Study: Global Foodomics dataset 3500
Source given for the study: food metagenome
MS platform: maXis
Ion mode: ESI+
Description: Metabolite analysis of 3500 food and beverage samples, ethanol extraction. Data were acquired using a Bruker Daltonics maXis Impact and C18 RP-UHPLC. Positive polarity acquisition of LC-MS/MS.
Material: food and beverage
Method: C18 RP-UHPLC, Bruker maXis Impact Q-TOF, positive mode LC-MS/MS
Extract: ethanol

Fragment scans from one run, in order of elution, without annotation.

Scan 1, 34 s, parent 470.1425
large (over 20%): [181.073, 417.096, 273.051]
medium (5 to 20%): [255.040, 182.075, 138.066, 418.098, 467.158, 315.060, 297.051, 289.125]
small (up to 5%): [435.104, 237.032]

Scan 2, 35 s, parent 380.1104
large (over 20%): [181.072, 203.053, 273.051]
medium (5 to 20%): [138.066, 255.039, 221.065, 182.074, 237.029]
small (up to 5%): [274.052, 219.018, 297.050]

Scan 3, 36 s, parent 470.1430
large (over 20%): [181.073, 417.095, 273.051]
medium (5 to 20%): [182.075, 467.156, 255.041, 138.066, 418.098, 297.051, 315.061, 289.127, 237.032, 399.085]
small (up to 5%): [435.105]

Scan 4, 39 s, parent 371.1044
large (over 20%): [181.072]
medium (5 to 20%): [138.065, 273.054, 297.047, 279.040, 182.075, 191.040, 229.119, 315.063, 189.004, 177.006, 192.069, 201.008, 170.036, 116.987, 132.105, 137.024, 146.026]

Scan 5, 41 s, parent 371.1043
large (over 20%): [181.072]
medium (5 to 20%): [273.054, 138.066, 182.074, 132.103, 279.040, 255.042, 237.027, 199.071, 189.122, 315.060, 170.995, 192.066, 189.012, 219.019, 191.040]
small (up to 5%): [129.104, 297.042]

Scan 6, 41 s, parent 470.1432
large (over 20%): [181.072, 417.094, 273.050]
medium (5 to 20%): [255.041, 182.074, 138.066, 418.095, 289.127, 399.084]
small (up to 5%): [315.062, 435.102, 297.051, 237.031]

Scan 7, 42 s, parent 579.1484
large (over 20%): [181.073, 417.094, 273.050, 277.000]
medium (5 to 20%): [255.041, 399.082, 315.066, 297.050, 435.102, 182.073, 279.039, 223.104, 425.153, 203.051, 365.105, 219.074, 418.094, 246.110]

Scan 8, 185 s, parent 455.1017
large (over 20%): [139.039, 347.044, 365.057]
medium (5 to 20%): [140.042, 123.044, 245.034, 257.035, 329.035, 147.046, 227.022, 317.032, 252.038, 179.003, 209.012, 207.065, 321.027, 197.012]
small (up to 5%): [273.076]

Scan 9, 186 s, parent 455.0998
large (over 20%): [139.040, 347.047, 365.056]
medium (5 to 20%): [163.037, 140.044, 348.045, 245.035, 123.045, 247.067, 213.012, 215.019, 179.003, 262.114, 209.012, 243.017, 239.022, 151.037, 273.080]

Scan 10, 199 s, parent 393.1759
large (over 20%): [127.041, 103.041, 185.161, 230.132, 115.076, 136.077]

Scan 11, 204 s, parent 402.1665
large (over 20%): [250.119, 402.165, 191.069]
medium (5 to 20%): [233.092, 251.120, 208.099, 123.044, 147.042, 70.067, 250.066, 151.037, 192.076, 190.087, 165.054, 112.089, 207.066, 163.076, 221.083]

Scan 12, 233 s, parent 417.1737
large (over 20%): [417.174]
medium (5 to 20%): [355.175, 357.151, 273.131]
small (up to 5%): [307.108, 219.019, 399.168, 329.081, 185.047, 325.116, 287.070, 349.112, 237.030, 356.180, 347.093, 358.151, 116.983, 261.024]

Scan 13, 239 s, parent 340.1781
large (over 20%): [191.036, 337.672]

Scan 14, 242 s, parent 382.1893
large (over 20%): [382.187]
medium (5 to 20%): [183.075, 379.683, 349.185, 153.049, 305.159, 375.200, 177.111, 380.186]

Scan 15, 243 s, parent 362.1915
large (over 20%): [362.190, 251.084, 207.054, 321.110]
medium (5 to 20%): [359.179]

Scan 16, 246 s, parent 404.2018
large (over 20%): [404.203]
medium (5 to 20%): [347.171, 401.694, 287.137, 391.184, 375.201, 331.172, 349.182, 401.188, 305.157, 393.202]

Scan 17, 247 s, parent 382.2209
large (over 20%): [183.149, 156.140, 89.062]
medium (5 to 20%): [251.081, 218.096, 196.085, 120.083, 207.051, 359.187, 72.082, 277.094, 227.106, 205.133, 184.154, 133.085]

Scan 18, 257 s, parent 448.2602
large (over 20%): [445.210, 89.060, 133.086, 191.033, 425.219, 287.058, 144.078, 196.084, 86.098, 183.029, 149.009]

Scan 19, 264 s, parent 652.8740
large (over 20%): [337.104, 133.089, 338.110, 89.061, 287.153, 177.112, 87.045, 481.264, 393.217, 217.110, 525.287, 482.268, 305.151]

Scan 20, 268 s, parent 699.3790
large (over 20%): [699.378, 696.370]
medium (5 to 20%): [133.088, 697.374, 437.234, 696.865, 393.209, 481.262]
small (up to 5%): [697.868, 89.060, 525.291, 419.236, 177.108, 261.127]

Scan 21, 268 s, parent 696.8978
large (over 20%): [89.061, 133.087, 437.236, 177.113, 481.262, 393.209, 87.046, 287.154, 349.189, 525.292, 694.376, 483.273, 481.217, 693.364]

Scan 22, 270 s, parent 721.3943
large (over 20%): [721.390]
medium (5 to 20%): [718.378, 718.889, 719.382, 437.230, 481.272, 393.205]
small (up to 5%): [133.086, 349.182, 261.130, 89.059, 719.888, 525.288, 177.111, 217.099, 305.158, 482.275]

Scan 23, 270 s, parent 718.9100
large (over 20%): [133.087, 177.113, 481.262, 393.209, 305.159, 175.095, 349.183]
medium (5 to 20%): [89.059, 525.284, 287.151, 622.030, 375.199, 437.242, 696.379, 155.071]

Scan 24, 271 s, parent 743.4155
large (over 20%): [740.895, 740.395, 133.086, 393.205, 741.390, 89.060, 349.178, 261.137, 569.314]
medium (5 to 20%): [481.261, 437.238, 741.899, 177.111, 438.235]

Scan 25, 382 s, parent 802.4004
large (over 20%): [337.275, 338.277, 220.037]
medium (5 to 20%): [556.304]
small (up to 5%): [557.308, 466.128, 268.059, 250.049]

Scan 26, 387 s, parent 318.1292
large (over 20%): [190.964, 172.953, 154.942, 136.932, 228.980, 298.985, 246.988]
medium (5 to 20%): [255.038, 192.959, 210.968, 280.977, 95.085, 214.961, 149.061, 282.279, 230.958, 237.029, 208.973]

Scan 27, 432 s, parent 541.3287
large (over 20%): [485.265, 104.108]
medium (5 to 20%): [486.266, 339.290, 146.982, 504.346, 541.328, 475.216, 511.792, 86.099]
small (up to 5%): [340.294, 184.074]

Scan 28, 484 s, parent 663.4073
large (over 20%): [309.279, 310.282, 622.029, 525.292, 133.086]
medium (5 to 20%): [283.264, 481.267, 437.236, 89.063, 393.207, 613.340, 134.087, 266.263, 569.319, 570.314, 135.115, 261.134, 305.157]

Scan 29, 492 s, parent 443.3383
large (over 20%): [443.337]
medium (5 to 20%): [231.079]
small (up to 5%): [175.015]

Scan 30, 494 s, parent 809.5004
large (over 20%): [809.493, 309.282]
medium (5 to 20%): [310.286, 806.488, 133.088, 184.077, 806.988]
small (up to 5%): [807.492, 311.287, 177.111, 265.257]

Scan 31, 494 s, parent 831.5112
large (over 20%): [831.506, 309.282]
medium (5 to 20%): [310.285, 828.497, 828.999, 133.087, 184.073]
small (up to 5%): [829.504, 89.061, 481.276, 437.239, 830.004]

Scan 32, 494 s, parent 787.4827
large (over 20%): [787.478, 309.281, 184.075]
medium (5 to 20%): [310.288, 784.485, 785.489, 133.088, 784.971, 185.079]
small (up to 5%): [89.061, 461.208, 306.276, 481.266, 331.178]

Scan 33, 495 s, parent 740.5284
large (over 20%): [306.282, 307.285]
medium (5 to 20%): [337.278, 309.282]

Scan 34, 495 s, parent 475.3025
large (over 20%): [307.111, 363.176, 251.049, 364.179]
medium (5 to 20%): [308.117, 252.054, 419.233]

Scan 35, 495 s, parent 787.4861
large (over 20%): [787.480, 184.076, 309.282]
medium (5 to 20%): [784.482, 310.286, 133.086, 784.980, 785.485]
small (up to 5%): [185.078, 437.243, 265.251]

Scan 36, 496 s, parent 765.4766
large (over 20%): [765.466, 457.238, 309.283, 184.076]
medium (5 to 20%): [458.239, 426.242, 337.277, 310.283, 762.959, 762.510, 133.087, 623.512, 763.513, 427.248, 762.459]
small (up to 5%): [195.007, 265.256, 177.114]

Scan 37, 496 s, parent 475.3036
large (over 20%): [251.049, 307.113, 363.176, 364.180]
medium (5 to 20%): [308.114, 252.053, 419.235]

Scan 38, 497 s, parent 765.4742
large (over 20%): [765.466, 457.238, 309.282, 184.075, 458.242]
medium (5 to 20%): [310.287, 337.276, 426.242, 762.512, 623.511, 762.466, 763.511, 762.960, 120.967, 763.468]
small (up to 5%): [365.111, 427.245, 459.242]

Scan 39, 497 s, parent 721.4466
large (over 20%): [721.442, 309.284, 306.284]
medium (5 to 20%): [310.286, 718.934, 718.435, 184.077, 719.441, 310.321, 719.940, 133.088, 307.279]

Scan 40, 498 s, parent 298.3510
large (over 20%): [256.266, 298.350]
medium (5 to 20%): [257.271]

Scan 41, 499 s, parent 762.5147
large (over 20%): [457.239, 184.076, 458.243]
medium (5 to 20%): [337.278, 309.283, 426.245, 762.506, 306.283, 623.513, 439.229, 427.245]
small (up to 5%): [307.288]

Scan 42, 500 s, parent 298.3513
large (over 20%): [256.267, 298.351, 257.271]
small (up to 5%): [102.092, 88.078]

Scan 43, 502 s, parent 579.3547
large (over 20%): [579.352]
medium (5 to 20%): [307.268, 308.271]
small (up to 5%): [309.281, 263.237]

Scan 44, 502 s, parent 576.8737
large (over 20%): [307.270, 133.088]
medium (5 to 20%): [308.271, 93.072]

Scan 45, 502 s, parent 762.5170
large (over 20%): [457.241, 184.077]
medium (5 to 20%): [458.245, 762.517, 426.245, 337.279, 120.970, 623.512]
small (up to 5%): [306.285, 338.284, 459.243]

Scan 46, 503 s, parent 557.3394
large (over 20%): [557.339]
medium (5 to 20%): [307.268, 554.382]
small (up to 5%): [308.268, 554.838, 554.882, 473.206]

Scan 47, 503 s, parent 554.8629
large (over 20%): [307.262]

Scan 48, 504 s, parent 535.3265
large (over 20%): [535.325]
medium (5 to 20%): [307.271]
small (up to 5%): [532.317, 308.265]

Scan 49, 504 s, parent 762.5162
large (over 20%): [457.240, 184.077, 458.244, 762.518]
medium (5 to 20%): [426.242, 337.278, 623.517, 459.244]
small (up to 5%): [120.969, 306.284, 195.004]

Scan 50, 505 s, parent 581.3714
large (over 20%): [581.368]
medium (5 to 20%): [307.268, 579.356]

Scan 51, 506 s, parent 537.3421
large (over 20%): [537.342]
medium (5 to 20%): [307.268, 308.272, 535.834]
small (up to 5%): [95.089, 263.245, 535.324, 534.839, 149.134, 218.101]

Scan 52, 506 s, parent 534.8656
large (over 20%): [307.271, 133.090, 95.088, 203.058, 308.269, 353.276, 109.104]
medium (5 to 20%): [263.248, 123.120]

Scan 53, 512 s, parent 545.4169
large (over 20%): [545.416]
medium (5 to 20%): [283.270]

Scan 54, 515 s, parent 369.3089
large (over 20%): [369.309, 311.305]
medium (5 to 20%): [312.310]

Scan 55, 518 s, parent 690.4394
large (over 20%): [690.439, 309.289]
medium (5 to 20%): [310.293]
small (up to 5%): [337.115, 184.081, 311.293, 687.430, 523.293, 133.088, 479.270, 129.058]

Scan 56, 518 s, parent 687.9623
large (over 20%): [309.290, 310.293]
small (up to 5%): [481.275, 184.079]

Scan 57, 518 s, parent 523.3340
large (over 20%): [523.333, 283.273]
medium (5 to 20%): [184.079, 284.277, 339.231]

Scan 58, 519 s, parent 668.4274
large (over 20%): [668.425, 309.290]
medium (5 to 20%): [310.292]
small (up to 5%): [622.046, 89.063, 133.090]

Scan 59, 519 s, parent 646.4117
large (over 20%): [646.411, 309.289]
medium (5 to 20%): [310.291]
small (up to 5%): [133.092]

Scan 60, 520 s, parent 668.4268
large (over 20%): [668.426, 309.289]
medium (5 to 20%): [622.047, 310.292]
small (up to 5%): [133.093, 393.217, 666.415, 665.407, 623.053, 265.266]
